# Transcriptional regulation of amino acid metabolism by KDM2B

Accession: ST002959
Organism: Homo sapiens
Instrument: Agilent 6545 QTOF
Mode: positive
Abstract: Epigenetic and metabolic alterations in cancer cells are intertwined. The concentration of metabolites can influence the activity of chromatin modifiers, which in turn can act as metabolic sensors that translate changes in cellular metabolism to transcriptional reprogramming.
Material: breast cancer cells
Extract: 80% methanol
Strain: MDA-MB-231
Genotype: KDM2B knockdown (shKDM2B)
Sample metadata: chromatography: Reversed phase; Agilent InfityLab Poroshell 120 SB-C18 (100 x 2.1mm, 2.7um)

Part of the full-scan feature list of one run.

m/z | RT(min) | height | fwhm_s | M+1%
114.0551 | 9.52 | 3.0e5 | 10 | -
251.1845 | 9.52 | 2.9e5 | 10 | -
414.2005 | 9.52 | 2.1e5 | 4 | 22
135.0801 | 9.53 | 7.6e5 | 7 | -
375.0980 | 9.53 | 7.3e5 | 6 | -
1103.8492 | 9.53 | 2.9e5 | 5 | 73
398.1732 | 9.53 | 2.6e5 | 5 | -
652.4112 | 9.54 | 8.5e5 | 4 | 30
883.4818 | 9.54 | 3.2e5 | 5 | -
883.2833 | 9.54 | 3.1e5 | 6 | -
883.0822 | 9.54 | 2.7e5 | 6 | -
660.6040 | 9.54 | 2.3e5 | 3 | 48
1103.5972 | 9.54 | 2.2e5 | 3 | 120
883.6811 | 9.54 | 2.0e5 | 6 | -
369.1108 | 9.54 | 2.0e5 | 6 | -
331.1075 | 9.54 | 1.9e5 | 6 | -
882.8813 | 9.54 | 1.7e5 | 5 | 72
325.1211 | 9.56 | 6.2e5 | 5 | 18
326.7086 | 9.56 | 2.4e5 | 4 | 37
381.1105 | 9.57 | 6.1e5 | 6 | 22
515.1680 | 9.57 | 4.9e5 | 6 | 26
292.1749 | 9.57 | 1.8e5 | 38 | -
797.7140 | 9.57 | 1.8e5 | 7 | -
180.1592 | 9.58 | 1.7e6 | 4 | -
107.0704 | 9.58 | 5.9e5 | 4 | -
513.2710 | 9.58 | 4.8e5 | 4 | 32
252.1973 | 9.58 | 4.0e5 | 4 | -
205.0029 | 9.58 | 3.7e5 | 286 | -
335.1046 | 9.58 | 3.2e5 | 7 | -
497.2424 | 9.58 | 2.4e5 | 4 | -
773.9258 | 9.58 | 2.4e5 | 5 | 74
797.4631 | 9.58 | 2.0e5 | 6 | 68
888.8935 | 9.58 | 2.0e5 | 9 | -
582.0649 | 9.59 | 1.1e6 | 4 | -
775.4130 | 9.59 | 1.0e6 | 4 | 127
581.8143 | 9.59 | 9.1e5 | 4 | 78
101.0964 | 9.59 | 4.0e5 | 31 | -
582.5647 | 9.59 | 3.7e5 | 4 | -
320.2057 | 9.59 | 2.4e5 | 67 | -
319.6016 | 9.60 | 1.8e5 | 9 | 70
290.5968 | 9.63 | 4.7e5 | 8 | 56
161.0959 | 9.63 | 3.2e5 | 6 | -
352.1313 | 9.63 | 2.0e5 | 5 | -
557.3237 | 9.63 | 1.9e5 | 4 | 52
377.2325 | 9.64 | 3.4e5 | 5 | 35
565.3009 | 9.64 | 2.0e5 | 5 | -
346.2217 | 9.65 | 4.3e5 | 8 | 19
316.2109 | 9.65 | 2.1e5 | 20 | -
706.1239 | 9.65 | 2.0e5 | 7 | 75
565.1005 | 9.66 | 2.5e5 | 6 | -
404.2633 | 9.66 | 2.4e5 | 25 | -
183.0776 | 9.67 | 1.6e6 | 6 | 11
282.1331 | 9.67 | 7.6e5 | 4 | -
237.0748 | 9.67 | 2.4e5 | 5 | -
228.1352 | 9.67 | 1.8e5 | 6 | -
208.1539 | 9.69 | 5.7e5 | 4 | -
182.0232 | 9.69 | 4.8e5 | 286 | -
262.1641 | 9.69 | 4.3e5 | 15 | -
290.1955 | 9.69 | 3.5e5 | 12 | -
195.0863 | 9.69 | 2.2e5 | 19 | -
440.1474 | 9.69 | 1.9e5 | 5 | 21
864.2078 | 9.69 | 1.8e5 | 4 | -
479.2850 | 9.70 | 1.5e6 | 4 | 24
114.0550 | 9.70 | 3.1e5 | 5 | -
160.0053 | 9.70 | 3.0e5 | 34 | -
550.3238 | 9.71 | 3.7e5 | 4 | 31
213.1116 | 9.71 | 2.5e5 | 27 | -
390.2473 | 9.71 | 1.8e5 | 26 | -
174.1848 | 9.72 | 1.0e6 | 4 | -
134.9963 | 9.72 | 4.9e5 | 78 | -
358.2692 | 9.72 | 4.7e5 | 4 | 19
485.3071 | 9.72 | 3.3e5 | 4 | 69
218.1381 | 9.72 | 2.4e5 | 6 | -
727.4561 | 9.72 | 2.2e5 | 4 | 63
513.1468 | 9.73 | 3.8e5 | 4 | 26
644.8268 | 9.73 | 3.3e5 | 5 | 65
585.3319 | 9.74 | 2.6e5 | 4 | 76
893.4785 | 9.76 | 7.7e5 | 5 | 93
360.2375 | 9.76 | 3.0e5 | 16 | -
169.0857 | 9.77 | 8.5e5 | 6 | -
332.2057 | 9.77 | 4.0e5 | 91 | -
204.1225 | 9.77 | 3.0e5 | 5 | 12
643.3434 | 9.78 | 9.9e5 | 4 | 65
232.1535 | 9.78 | 6.7e5 | 8 | 12
125.0960 | 9.78 | 5.3e5 | 19 | -
141.0907 | 9.78 | 4.8e5 | 9 | -
113.0597 | 9.78 | 4.6e5 | 6 | -
565.7416 | 9.78 | 3.0e5 | 4 | 69
410.1373 | 9.78 | 1.6e5 | 5 | -
101.0600 | 9.79 | 1.6e6 | 5 | -
236.1850 | 9.79 | 1.4e6 | 5 | 12
357.2345 | 9.79 | 1.2e6 | 5 | 36
208.1540 | 9.79 | 9.4e5 | 5 | -
131.1064 | 9.79 | 4.9e5 | 5 | -
258.1692 | 9.79 | 3.5e5 | 6 | -
246.2056 | 9.79 | 2.2e5 | 7 | -
696.4359 | 9.79 | 1.8e5 | 5 | 37
348.7220 | 9.79 | 1.8e5 | 5 | -
157.1333 | 9.79 | 1.7e5 | 35 | -
93.0703 | 9.80 | 2.1e5 | 10 | -
303.2266 | 9.80 | 1.8e5 | 5 | -
151.1114 | 9.82 | 5.4e5 | 9 | -
364.2230 | 9.83 | 1.7e5 | 6 | -
86.0605 | 9.84 | 2.6e5 | 12 | -
868.1371 | 9.85 | 2.1e5 | 4 | 138
376.2322 | 9.86 | 5.4e5 | 24 | -
348.2008 | 9.86 | 3.0e5 | 34 | -
399.2458 | 9.86 | 2.8e5 | 5 | 35
130.1589 | 9.86 | 2.0e5 | 114 | -
316.2722 | 9.88 | 1.9e5 | 4 | 58
518.2601 | 9.90 | 1.5e6 | 5 | 60
215.1271 | 9.90 | 5.8e5 | 12 | -
260.1850 | 9.90 | 5.5e5 | 12 | 13
555.2856 | 9.90 | 5.0e5 | 5 | -
229.1427 | 9.90 | 2.1e5 | 8 | -
276.1803 | 9.91 | 6.1e5 | 14 | -
248.1489 | 9.91 | 5.0e5 | 11 | -
114.0550 | 9.91 | 3.0e5 | 8 | -
768.4181 | 9.93 | 2.0e5 | 6 | 83
217.1432 | 9.95 | 1.2e6 | 6 | 11
309.2275 | 9.95 | 8.9e5 | 4 | 16
189.1118 | 9.95 | 7.0e5 | 6 | -
203.1273 | 9.95 | 5.9e5 | 6 | -
657.3822 | 9.95 | 4.8e5 | 4 | 61
211.0932 | 9.95 | 3.1e5 | 4 | -
858.1018 | 9.96 | 2.9e5 | 4 | 129
185.1170 | 9.96 | 1.9e5 | 14 | -
243.0872 | 9.97 | 6.6e5 | 5 | 11
296.0837 | 9.97 | 5.8e5 | 4 | 13
290.1593 | 9.97 | 3.5e5 | 15 | 14
929.7120 | 9.97 | 2.1e5 | 3 | 63
114.0663 | 9.98 | 2.9e5 | 13 | -
86.0604 | 9.98 | 2.4e5 | 4 | -
183.1012 | 9.99 | 1.8e5 | 57 | -
379.2473 | 10.02 | 7.0e5 | 4 | 38
552.2916 | 10.03 | 1.0e6 | 5 | 96
234.2059 | 10.03 | 3.6e5 | 4 | -
827.9322 | 10.04 | 2.0e5 | 5 | 91
404.2268 | 10.04 | 1.7e5 | 11 | -
486.0054 | 10.05 | 2.3e5 | 5 | 28
304.1745 | 10.05 | 2.0e5 | 24 | -
377.0451 | 10.06 | 1.2e6 | 6 | 21
400.1211 | 10.06 | 9.0e5 | 6 | 23
358.2212 | 10.06 | 1.8e5 | 43 | 24
114.0550 | 10.08 | 2.9e5 | 11 | -
230.1743 | 10.08 | 2.8e5 | 14 | -
456.9377 | 10.08 | 2.2e5 | 4 | 76
421.2594 | 10.08 | 1.9e5 | 4 | 46
246.1692 | 10.08 | 1.9e5 | 36 | -
500.3437 | 10.08 | 1.7e5 | 4 | -
425.7839 | 10.09 | 5.5e5 | 5 | 53
83.0860 | 10.09 | 4.2e5 | 162 | -
195.1374 | 10.09 | 2.7e5 | 23 | -
213.1478 | 10.09 | 2.3e5 | 12 | -
258.2057 | 10.09 | 1.7e5 | 13 | -
86.0604 | 10.10 | 2.5e5 | 11 | -
755.4111 | 10.10 | 2.2e5 | 10 | 105
190.1434 | 10.13 | 4.8e5 | 6 | 22
478.1071 | 10.15 | 9.8e5 | 5 | 19
173.1169 | 10.15 | 2.5e5 | 7 | -
297.0894 | 10.15 | 2.1e5 | 5 | -
392.2529 | 10.16 | 4.0e5 | 4 | 26
606.8318 | 10.16 | 3.8e5 | 4 | -
606.5813 | 10.16 | 3.0e5 | 4 | 56
755.2146 | 10.16 | 2.8e5 | 9 | -
808.4363 | 10.16 | 2.6e5 | 4 | 121
903.4472 | 10.16 | 2.4e5 | 4 | 92
957.2191 | 10.16 | 2.0e5 | 4 | 78
755.0140 | 10.16 | 2.0e5 | 8 | -
539.5833 | 10.16 | 1.8e5 | 5 | -
957.4718 | 10.17 | 1.8e5 | 4 | 74
539.7263 | 10.18 | 1.8e5 | 6 | -
452.2014 | 10.19 | 2.3e5 | 6 | 19
629.5139 | 10.19 | 2.1e5 | 9 | 71
629.3457 | 10.19 | 2.0e5 | 8 | 110
450.1682 | 10.21 | 2.3e5 | 5 | 24
632.3586 | 10.23 | 4.4e5 | 5 | 43
306.1904 | 10.23 | 3.6e5 | 17 | 13
200.1640 | 10.23 | 2.3e5 | 5 | -
325.1208 | 10.23 | 2.3e5 | 4 | 18
300.1799 | 10.23 | 1.9e5 | 15 | -
180.1014 | 10.23 | 1.6e5 | 187 | -
163.0751 | 10.24 | 9.4e5 | 10 | 11
401.2617 | 10.24 | 4.6e5 | 5 | 41
101.0964 | 10.24 | 4.3e5 | 164 | -
632.1058 | 10.24 | 3.2e5 | 5 | 94
290.1955 | 10.24 | 2.1e5 | 30 | -
842.4728 | 10.24 | 1.9e5 | 5 | 127
304.2107 | 10.25 | 3.9e5 | 13 | 16
404.2267 | 10.25 | 1.7e5 | 19 | -
402.2474 | 10.26 | 2.4e5 | 26 | 21
374.2161 | 10.28 | 2.8e5 | 35 | 20
229.1904 | 10.28 | 2.1e5 | 4 | -
458.2955 | 10.29 | 2.8e5 | 4 | 19
340.2586 | 10.31 | 2.2e5 | 5 | 44
111.1169 | 10.32 | 1.4e6 | 5 | -
143.1427 | 10.32 | 3.4e5 | 4 | -
129.1272 | 10.32 | 1.9e5 | 5 | -
958.2340 | 10.32 | 1.7e5 | 4 | 61
622.8342 | 10.34 | 2.3e5 | 4 | 62
334.1857 | 10.35 | 4.9e5 | 13 | 17
362.2170 | 10.35 | 4.5e5 | 19 | -
114.0550 | 10.35 | 2.9e5 | 11 | -
251.0464 | 10.36 | 1.9e5 | 10 | 10
632.8489 | 10.41 | 2.7e5 | 4 | 84
783.4042 | 10.42 | 4.6e5 | 4 | 144
189.1118 | 10.42 | 2.4e5 | 7 | -
423.2738 | 10.43 | 3.5e5 | 4 | 42
203.1273 | 10.43 | 2.4e5 | 7 | -
687.6820 | 10.43 | 1.7e5 | 4 | 92
185.1169 | 10.43 | 1.7e5 | 39 | -
392.2271 | 10.44 | 4.2e5 | 18 | 20
264.1439 | 10.44 | 3.1e5 | 5 | -
722.0213 | 10.44 | 3.0e5 | 5 | 107
812.6484 | 10.44 | 1.9e5 | 4 | -
177.1482 | 10.45 | 3.5e5 | 6 | -
222.2056 | 10.45 | 1.7e5 | 5 | -
117.1023 | 10.47 | 3.7e5 | 89 | -
663.3653 | 10.47 | 2.0e5 | 4 | 115
157.1333 | 10.47 | 1.9e5 | 33 | -
159.1126 | 10.48 | 1.7e6 | 461 | 7
179.0633 | 10.48 | 1.1e6 | 439 | -
782.4280 | 10.48 | 4.5e5 | 4 | 87
514.6272 | 10.48 | 3.4e5 | 4 | 93
448.2891 | 10.48 | 3.1e5 | 6 | 46
735.3630 | 10.49 | 2.6e5 | 5 | 80
304.1750 | 10.49 | 2.0e5 | 11 | -
511.2913 | 10.53 | 1.9e5 | 4 | 27
335.0100 | 10.53 | 1.9e5 | 6 | -
394.2063 | 10.54 | 3.6e5 | 4 | 24
176.0931 | 10.54 | 1.8e5 | 23 | -
464.3735 | 10.55 | 5.5e5 | 62 | -
128.1069 | 10.55 | 4.1e5 | 215 | -
227.1749 | 10.55 | 2.6e5 | 3 | -
163.1324 | 10.55 | 2.3e5 | 62 | -
187.1260 | 10.56 | 1.6e6 | 43 | 10
172.1521 | 10.56 | 7.5e5 | 541 | -
160.0053 | 10.56 | 3.2e5 | 42 | -
203.1208 | 10.58 | 3.4e5 | 4 | -
217.1364 | 10.58 | 3.1e5 | 4 | -
588.8294 | 10.60 | 2.2e5 | 5 | 58
334.2221 | 10.60 | 1.7e5 | 6 | 20
420.3181 | 10.61 | 4.6e5 | 128 | 17
445.2867 | 10.61 | 2.4e5 | 5 | 40
575.8093 | 10.61 | 1.8e5 | 4 | 73
404.2634 | 10.61 | 1.8e5 | 9 | -
260.1847 | 10.62 | 3.3e5 | 6 | 12
139.0751 | 10.64 | 1.7e5 | 18 | -
227.1270 | 10.66 | 3.4e5 | 14 | -
304.2106 | 10.66 | 3.3e5 | 14 | 16
513.1469 | 10.66 | 3.1e5 | 4 | 22
666.8797 | 10.66 | 2.2e5 | 4 | 63
689.3519 | 10.66 | 2.0e5 | 4 | 42
330.2263 | 10.66 | 1.9e5 | 26 | -
465.3765 | 10.66 | 1.9e5 | 43 | -
689.6009 | 10.66 | 1.7e5 | 4 | -
248.1850 | 10.67 | 2.0e5 | 5 | -
231.1586 | 10.67 | 1.7e5 | 6 | -
242.1744 | 10.68 | 6.1e5 | 5 | -
287.2318 | 10.68 | 5.1e5 | 5 | -
774.2357 | 10.68 | 5.0e5 | 4 | -
774.5688 | 10.68 | 3.4e5 | 4 | -
774.0683 | 10.68 | 3.2e5 | 4 | 126
928.8807 | 10.68 | 3.2e5 | 4 | -
929.0780 | 10.68 | 2.4e5 | 4 | -
928.6808 | 10.68 | 2.0e5 | 4 | -
929.2791 | 10.68 | 2.0e5 | 4 | -
882.9368 | 10.69 | 4.7e5 | 5 | 101
682.3291 | 10.69 | 4.0e5 | 6 | 68
177.1482 | 10.69 | 2.7e5 | 6 | -
690.8820 | 10.70 | 4.7e5 | 4 | -
94.0654 | 10.70 | 1.9e5 | 233 | -
201.1481 | 10.70 | 1.7e5 | 6 | -
690.6327 | 10.71 | 2.3e5 | 6 | 102
290.1417 | 10.73 | 4.3e5 | 4 | 14
931.5278 | 10.73 | 1.8e5 | 4 | 92
494.2224 | 10.74 | 3.0e5 | 4 | 20
127.0389 | 10.75 | 2.0e5 | 4 | -
667.3687 | 10.75 | 1.9e5 | 4 | -
216.1587 | 10.76 | 1.6e6 | 5 | 13
261.2165 | 10.76 | 8.3e5 | 5 | -
198.1483 | 10.77 | 9.3e5 | 5 | -
183.1488 | 10.77 | 3.1e5 | 5 | -
230.1743 | 10.77 | 2.6e5 | 6 | -
467.3011 | 10.77 | 1.8e5 | 4 | 50
819.4814 | 10.79 | 3.4e5 | 4 | 70
548.7692 | 10.79 | 1.7e5 | 5 | 63
277.1274 | 10.80 | 1.5e6 | 4 | 14
294.1542 | 10.80 | 8.9e5 | 4 | 11
737.8800 | 10.80 | 4.3e5 | 5 | 72
708.8948 | 10.80 | 2.3e5 | 5 | 71
203.0910 | 10.80 | 2.3e5 | 5 | -
778.4432 | 10.81 | 8.4e5 | 4 | 85
396.8015 | 10.81 | 2.1e5 | 4 | 49
350.2169 | 10.83 | 4.8e5 | 6 | 18
718.3776 | 10.83 | 2.0e5 | 4 | 40
353.0468 | 10.86 | 2.4e5 | 6 | 23
472.2309 | 10.87 | 6.0e5 | 5 | 45
878.8363 | 10.87 | 2.7e5 | 6 | -
878.6332 | 10.87 | 2.3e5 | 5 | -
879.0340 | 10.87 | 2.2e5 | 5 | -
864.4853 | 10.88 | 4.1e5 | 5 | 93
302.1952 | 10.88 | 3.4e5 | 24 | -
316.2109 | 10.88 | 2.0e5 | 63 | -
340.2215 | 10.89 | 5.8e5 | 5 | 38
111.0805 | 10.89 | 2.3e5 | 81 | -
823.4340 | 10.90 | 4.8e5 | 4 | 47
412.2211 | 10.90 | 2.5e5 | 5 | 52
185.1534 | 10.92 | 4.9e5 | 6 | -
189.1119 | 10.92 | 2.6e5 | 6 | -
167.1429 | 10.92 | 2.4e5 | 4 | -
893.2449 | 10.92 | 2.1e5 | 4 | -
893.0425 | 10.92 | 2.1e5 | 4 | -
892.8407 | 10.92 | 1.9e5 | 4 | 31
230.2108 | 10.92 | 1.7e5 | 5 | -
160.0425 | 10.93 | 1.5e6 | 5 | -
335.1049 | 10.93 | 1.2e6 | 4 | 20
297.0902 | 10.93 | 8.8e5 | 5 | 15
380.1631 | 10.93 | 6.2e5 | 4 | 20
911.2427 | 10.93 | 3.6e5 | 4 | 47
510.0439 | 10.93 | 3.5e5 | 4 | 22
200.1641 | 10.93 | 3.1e5 | 6 | -
352.1316 | 10.93 | 3.0e5 | 4 | -
501.1831 | 10.93 | 2.8e5 | 5 | -
528.1795 | 10.93 | 2.6e5 | 5 | 38
706.9327 | 10.93 | 2.2e5 | 4 | -
746.3684 | 10.93 | 2.2e5 | 5 | 53
1119.1710 | 10.93 | 2.0e5 | 4 | -
994.4845 | 10.93 | 1.9e5 | 3 | 117
707.3624 | 10.93 | 1.8e5 | 4 | -
746.1186 | 10.93 | 1.8e5 | 3 | 99
509.0368 | 10.93 | 1.7e5 | 4 | -
932.8108 | 10.93 | 1.6e5 | 4 | -
824.7573 | 10.94 | 8.7e5 | 4 | 78
824.5888 | 10.94 | 6.0e5 | 4 | 128
989.5063 | 10.94 | 5.8e5 | 4 | -
989.7070 | 10.94 | 5.6e5 | 4 | -
989.9064 | 10.94 | 4.4e5 | 4 | -
989.3054 | 10.94 | 3.7e5 | 5 | 49
114.0550 | 10.94 | 3.3e5 | 32 | -
990.1058 | 10.94 | 3.1e5 | 4 | -
472.1194 | 10.94 | 2.5e5 | 5 | 25
707.0762 | 10.94 | 1.9e5 | 4 | -
989.1027 | 10.94 | 1.7e5 | 6 | -
425.1365 | 10.95 | 3.6e5 | 5 | 21
127.1116 | 10.95 | 2.2e5 | 16 | -
974.4846 | 10.95 | 2.1e5 | 4 | 63
779.9900 | 10.95 | 2.0e5 | 4 | -
780.1905 | 10.96 | 2.1e5 | 6 | -
342.2630 | 10.97 | 2.0e5 | 4 | -
264.1045 | 10.99 | 9.2e5 | 6 | 15
404.2633 | 11.00 | 2.3e5 | 22 | -
251.0729 | 11.00 | 1.7e5 | 7 | -
388.2318 | 11.00 | 1.7e5 | 169 | -
730.0780 | 11.01 | 9.8e5 | 4 | 124
167.0224 | 11.01 | 2.6e5 | 216 | -
309.2261 | 11.01 | 2.6e5 | 12 | -
798.5802 | 11.01 | 2.1e5 | 4 | 149
326.2526 | 11.01 | 2.0e5 | 12 | -
183.1488 | 11.01 | 1.9e5 | 4 | -
958.2941 | 11.01 | 1.7e5 | 4 | -
915.9692 | 11.01 | 1.7e5 | 3 | -
364.2325 | 11.01 | 1.7e5 | 21 | -
798.7448 | 11.02 | 2.8e5 | 4 | 93
127.0389 | 11.06 | 2.7e5 | 223 | -
231.1586 | 11.06 | 2.3e5 | 5 | -
220.1535 | 11.07 | 4.0e5 | 6 | -
157.1222 | 11.07 | 2.4e5 | 7 | -
185.1533 | 11.08 | 7.1e5 | 6 | 12
167.1429 | 11.08 | 4.5e5 | 6 | 11
425.1362 | 11.08 | 3.8e5 | 4 | 20
230.2107 | 11.08 | 2.4e5 | 6 | -
117.0910 | 11.09 | 1.1e6 | 64 | -
202.1795 | 11.09 | 6.9e5 | 6 | -
968.9253 | 11.10 | 1.8e5 | 6 | -
884.4749 | 11.12 | 6.5e5 | 6 | 143
664.3596 | 11.12 | 4.3e5 | 5 | -
663.8597 | 11.13 | 1.3e6 | 6 | 6
663.6082 | 11.13 | 8.3e5 | 5 | 104
274.2004 | 11.14 | 3.8e5 | 6 | 18
229.1426 | 11.14 | 3.0e5 | 13 | -
243.1583 | 11.14 | 2.7e5 | 6 | -
463.2064 | 11.15 | 3.0e5 | 14 | -
114.0663 | 11.15 | 3.0e5 | 6 | -
218.1206 | 11.16 | 4.2e5 | 5 | -
255.1699 | 11.19 | 4.5e5 | 4 | 15
169.0857 | 11.19 | 2.6e5 | 28 | -
292.1748 | 11.19 | 2.3e5 | 6 | -
204.1225 | 11.20 | 1.2e6 | 4 | 9
113.0598 | 11.20 | 9.2e5 | 5 | -
867.6694 | 11.20 | 6.3e5 | 4 | 75
181.0379 | 11.20 | 4.9e5 | 221 | -
91.0565 | 11.20 | 2.9e5 | 17 | -
867.4208 | 11.21 | 3.9e5 | 4 | 153
196.1327 | 11.22 | 3.7e5 | 6 | -
830.5059 | 11.22 | 1.8e5 | 7 | -
220.1535 | 11.23 | 9.7e5 | 5 | 13
260.1854 | 11.23 | 4.1e5 | 6 | 15
203.1276 | 11.23 | 4.0e5 | 5 | -
217.1431 | 11.23 | 3.0e5 | 5 | -
